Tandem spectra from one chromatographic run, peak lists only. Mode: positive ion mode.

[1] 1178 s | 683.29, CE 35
303.20 8
313.26 6
321.23 6
331.18 3
339.27 3
345.04 7
363.19 3
470.06 3
512.24 3
607.25 4
615.14 7
629.42 10
633.19 33
646.65 4
647.29 20
650.61 6
651.26 38
665.17 100

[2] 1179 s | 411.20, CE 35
175.18 6
185.03 11
201.15 19
203.08 63
231.21 19
249.17 57
249.96 5
291.29 9
327.33 48
351.28 7
353.36 9
355.29 75
366.35 5
367.23 15
375.29 8
392.17 11
393.33 100
401.97 8

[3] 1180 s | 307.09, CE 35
175.11 4
203.20 3
245.25 2
261.08 23
289.08 100

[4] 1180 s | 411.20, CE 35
175.14 7
185.10 8
201.11 23
203.08 66
231.31 14
233.18 6
249.23 55
291.15 6
306.44 5
321.13 6
327.23 43
351.37 13
353.03 19
355.16 100
367.24 9
375.44 7
393.34 94
394.95 4

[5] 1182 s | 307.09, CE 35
175.13 4
203.14 3
245.18 3
261.15 24
289.12 100

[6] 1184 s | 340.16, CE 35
105.02 3
126.96 4
231.11 23
248.30 3
249.13 16
287.09 18
304.96 100

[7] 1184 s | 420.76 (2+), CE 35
201.20 6
264.29 85
268.14 6
295.52 2
296.14 16
314.11 22
317.29 8
320.73 4
402.16 2
403.10 3
411.71 65
412.50 3
506.13 7
527.41 100
640.43 4
733.46 9

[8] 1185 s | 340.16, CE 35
105.10 4
127.00 3
231.09 22
248.43 3
249.05 16
287.05 16
304.94 100

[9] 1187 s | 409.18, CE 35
185.09 19
201.08 13
203.04 100
229.17 8
230.07 10
247.15 24
289.06 7
319.04 10
323.03 5
328.35 6
345.40 8
346.17 23
349.36 21
365.18 73
377.13 4
391.31 19
393.57 8
400.20 5

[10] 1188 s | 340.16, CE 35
105.00 4
127.03 3
231.11 23
248.51 4
249.16 15
287.04 19
304.96 100

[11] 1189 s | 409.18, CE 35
185.12 13
201.09 10
203.10 94
228.97 16
231.24 6
247.27 22
289.33 12
296.17 5
297.31 11
319.26 12
323.30 11
345.38 14
346.18 33
365.27 100
377.36 7
389.23 5
391.17 22
393.75 11

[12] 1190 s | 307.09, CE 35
175.15 4
203.12 2
245.24 2
261.10 27
289.06 100

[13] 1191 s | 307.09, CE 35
175.22 4
203.12 3
245.17 3
261.13 26
289.04 100

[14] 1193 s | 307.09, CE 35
175.17 5
203.15 4
245.17 3
261.05 30
262.09 5
289.04 100
290.06 15

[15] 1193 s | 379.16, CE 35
129.02 5
147.13 3
171.21 4
185.07 18
189.18 6
213.01 2
215.17 2
217.11 3
233.18 2
269.12 3
287.14 5
305.15 100
361.30 6

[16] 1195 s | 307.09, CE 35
175.13 4
203.14 4
245.24 3
261.08 30
262.16 5
289.07 100
290.10 14

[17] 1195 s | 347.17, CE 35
185.14 44
247.22 3
265.13 3
291.17 100
329.08 6

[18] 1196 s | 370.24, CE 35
107.11 24
145.04 2
162.26 4
162.90 46
208.13 3
218.70 6
269.04 100
282.18 3
324.35 4
325.09 8
352.25 5
353.59 4
361.33 3

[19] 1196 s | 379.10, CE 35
129.11 5
146.96 4
171.10 6
185.06 67
189.12 6
206.15 4
212.98 3
215.12 4
217.18 10
231.12 2
233.08 3
269.11 3
273.06 3
287.12 6
305.15 100
323.14 4
335.16 3
361.26 10

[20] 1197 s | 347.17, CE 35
185.09 36
186.15 3
207.18 2
215.02 2
223.14 5
243.08 3
291.16 100
292.21 12
328.39 3
329.13 4
330.04 2

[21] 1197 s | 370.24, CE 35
107.13 25
162.32 5
163.03 44
208.24 3
218.95 5
268.97 100
324.89 10
352.15 3
353.94 3

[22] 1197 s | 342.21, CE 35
107.02 17
162.28 6
162.97 42
268.44 3
269.09 31
323.79 9
324.83 100

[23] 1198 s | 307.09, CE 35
175.17 4
203.09 3
245.12 2
261.17 25
289.07 100

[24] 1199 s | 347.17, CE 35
129.01 2
185.12 41
186.16 3
215.21 4
223.18 3
291.19 100
292.11 10
327.98 2
328.98 2

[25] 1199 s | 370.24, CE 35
106.97 26
161.94 3
162.93 56
218.76 6
268.96 100
324.92 10
352.33 3

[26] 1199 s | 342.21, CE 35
107.03 15
162.18 5
162.98 39
268.38 4
269.10 26
323.40 3
324.81 100

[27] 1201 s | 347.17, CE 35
129.10 2
185.10 46
186.22 3
215.21 3
223.25 4
291.22 100
292.19 12
301.14 3
328.31 3
329.25 3
330.05 2

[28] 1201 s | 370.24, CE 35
107.00 23
162.28 9
162.92 46
207.16 2
208.17 3
218.89 8
249.08 3
268.19 10
269.05 100
282.30 3
324.04 3
324.82 9
352.26 6
353.96 4
361.06 3

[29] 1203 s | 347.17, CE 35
167.10 3
185.07 42
186.18 3
207.17 3
215.25 2
223.15 5
291.11 100
292.14 12
301.13 3
302.20 3
328.10 5
329.12 8
330.28 3
337.05 3

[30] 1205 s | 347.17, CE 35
185.12 50
186.26 6
215.11 5
223.27 14
287.17 5
291.17 100
292.28 12
301.16 11
302.23 8
303.13 7
304.61 7
311.33 6
328.26 19
329.22 17
330.16 8
331.57 5
336.83 7
337.87 4

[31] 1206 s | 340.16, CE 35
145.04 2
231.02 7
248.98 100
266.03 2
316.14 2
321.76 5
322.70 34
331.20 2

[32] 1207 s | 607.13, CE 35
255.15 100
256.16 14
431.14 11
432.12 3

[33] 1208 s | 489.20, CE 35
183.12 4
223.18 5
241.17 26
309.29 6
327.21 2
471.23 100

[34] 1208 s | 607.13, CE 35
255.12 100
256.15 21
431.12 10
432.16 3

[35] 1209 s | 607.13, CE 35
255.13 100
256.15 15
431.19 11

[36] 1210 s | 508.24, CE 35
173.23 7
189.19 17
191.10 64
207.22 54
225.10 10
231.10 4
248.90 9
273.23 4
315.16 4
401.28 5
419.17 23
436.47 14
437.20 86
454.40 8
455.08 86
472.38 6
473.21 7
490.11 100

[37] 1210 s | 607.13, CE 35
255.18 100
256.16 19
431.15 9
432.12 3

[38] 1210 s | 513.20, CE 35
245.16 4
247.18 2
289.21 10
395.26 3
427.27 6
451.28 6
469.29 100
480.10 3
481.08 4
495.29 17

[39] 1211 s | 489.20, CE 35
183.08 3
223.12 5
241.19 25
309.23 6
327.18 2
471.22 100

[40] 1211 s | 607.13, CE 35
255.14 100
256.18 13
431.13 12
432.22 3

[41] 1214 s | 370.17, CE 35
177.00 16
233.17 4
335.12 100
351.15 3
352.20 16
352.82 66

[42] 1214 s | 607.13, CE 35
255.18 100
431.11 12

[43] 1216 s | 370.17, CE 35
159.06 2
177.04 14
233.23 7
295.05 3
324.16 2
325.20 2
335.15 100
351.70 8
352.82 84
361.00 3

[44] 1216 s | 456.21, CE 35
315.22 100
410.15 3
411.27 7
428.26 58
438.28 4
439.28 40

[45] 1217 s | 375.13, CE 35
163.03 5
199.15 100
211.19 11
235.12 2
241.17 16
243.18 3
271.20 4
291.26 3
299.15 4
313.34 5
329.22 7
331.37 3
339.20 14
343.16 3
356.40 14
357.28 35
359.11 3
365.97 6

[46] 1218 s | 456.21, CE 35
207.25 3
295.21 2
315.20 100
316.23 18
410.37 3
411.30 8
413.38 3
428.28 48
429.23 12
437.29 3
439.12 42
440.22 11

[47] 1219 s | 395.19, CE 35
146.17 29
224.01 18
230.98 12
248.96 77
289.19 100
341.06 11
348.42 13
349.21 9
350.16 10
351.17 33
352.28 9
359.27 30
363.18 35
376.28 44
377.16 80
378.44 16
385.24 8
386.01 14

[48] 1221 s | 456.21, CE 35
295.13 2
315.24 100
410.15 5
411.25 9
428.28 51
438.09 7
439.26 43
446.81 3

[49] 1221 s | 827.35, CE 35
540.31 27
615.20 5
626.17 4
633.21 3
647.33 9
663.25 2
665.25 14
670.09 2
719.37 2
745.32 4
751.35 7
763.36 11
777.23 10
783.30 4
795.21 100
809.27 4

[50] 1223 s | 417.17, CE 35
169.21 4
211.22 3
227.21 11
245.16 17
267.05 3
271.10 6
289.21 53
311.12 4
331.26 11
352.18 3
355.31 4
371.08 8
373.29 100
399.11 19
401.03 2
408.13 2

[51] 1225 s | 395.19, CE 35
245.17 11
249.05 2
289.14 100
351.18 28
376.47 2
377.17 6

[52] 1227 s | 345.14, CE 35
140.15 10
204.13 6
206.07 100
313.21 13
327.21 5

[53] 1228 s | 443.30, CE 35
156.16 37
157.16 3
158.21 14
175.19 68
226.41 3
228.24 3
253.32 4
254.32 2
269.28 4
271.27 100
281.29 3
288.24 10
397.24 17
399.10 5
401.38 6
411.14 3
425.36 44
434.20 3

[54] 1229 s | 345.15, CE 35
140.09 11
204.17 6
206.07 100
207.18 8
313.19 14
314.27 2
327.25 3

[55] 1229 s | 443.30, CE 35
156.17 32
157.27 4
158.07 12
175.14 64
183.25 2
228.16 3
253.17 4
269.12 5
271.19 100
281.22 3
288.37 10
397.22 21
399.28 4
401.31 5
411.21 4
425.33 45
426.63 3
434.08 6

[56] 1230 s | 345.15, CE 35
140.04 11
141.11 5
204.15 6
205.47 10
206.18 100
207.13 75
313.17 7
314.21 16
327.19 2
328.28 5

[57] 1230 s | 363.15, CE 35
109.13 3
127.12 25
187.06 6
251.28 3
261.12 8
263.33 3
270.96 13
289.09 20
299.23 3
307.14 3
309.63 3
317.26 5
327.34 2
331.15 36
335.15 6
344.58 12
345.29 100
353.85 9

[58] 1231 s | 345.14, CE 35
140.00 10
204.09 7
206.16 100
207.19 7
313.19 13
327.25 3

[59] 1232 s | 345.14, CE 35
140.10 11
141.19 4
204.11 6
206.11 100
207.14 62
313.23 8
314.22 12
327.23 2
328.25 4

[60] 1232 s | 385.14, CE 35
245.14 6
309.30 3
353.19 100
367.23 3

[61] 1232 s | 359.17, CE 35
135.12 3
179.08 5
197.08 100
228.14 2
313.07 2
341.19 8
342.16 2
350.03 2

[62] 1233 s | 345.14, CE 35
140.05 9
204.16 7
206.09 100
207.11 8
313.19 13
327.21 3

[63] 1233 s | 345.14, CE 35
140.09 12
141.04 4
204.10 5
205.33 6
206.14 100
207.13 59
313.24 8
314.19 12
328.25 4

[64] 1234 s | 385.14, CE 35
245.25 5
309.20 4
353.17 100
367.16 4

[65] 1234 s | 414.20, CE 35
207.10 2
235.19 2
250.23 2
251.39 5
252.23 19
301.31 6
323.14 34
340.24 5
340.98 19
369.28 3
379.15 100
395.38 4
396.27 10
396.95 9

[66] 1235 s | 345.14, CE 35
140.08 10
204.15 6
206.11 100
207.16 8
313.19 13
327.24 3

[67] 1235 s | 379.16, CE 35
129.13 6
147.15 3
171.09 5
189.14 6
213.09 3
215.19 2
233.18 2
269.13 3
287.21 6
305.16 100
361.10 8

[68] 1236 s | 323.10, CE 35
129.09 4
147.06 5
171.11 3
189.11 7
215.12 3
233.16 2
269.13 3
287.18 4
305.11 100

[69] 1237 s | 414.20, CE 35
250.22 4
323.18 31
340.14 4
340.90 24
371.33 5
379.20 100
396.18 4
396.99 9

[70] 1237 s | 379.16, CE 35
129.04 6
147.11 3
171.05 5
189.10 6
213.17 2
215.11 2
233.11 2
269.14 3
287.13 7
305.12 100
351.11 2
361.16 8

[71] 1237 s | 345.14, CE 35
140.06 10
204.11 6
206.10 100
301.24 9
313.18 14
327.20 5

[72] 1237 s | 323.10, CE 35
129.02 4
147.17 5
171.13 3
189.10 7
215.08 3
233.09 3
269.14 3
287.19 4
305.09 100

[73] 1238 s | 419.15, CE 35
187.04 5
243.20 29
285.19 5
345.21 3
363.21 100
383.31 2
401.32 2

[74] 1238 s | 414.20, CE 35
323.13 28
340.29 6
340.97 20
371.35 4
379.17 100
396.77 12

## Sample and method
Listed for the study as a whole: Medicago truncatula, blank sample
Acquired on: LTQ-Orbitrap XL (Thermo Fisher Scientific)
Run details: cultivar: Jemalong A17; treatment: 34S-labeled; organism: Medicago truncatula
Study: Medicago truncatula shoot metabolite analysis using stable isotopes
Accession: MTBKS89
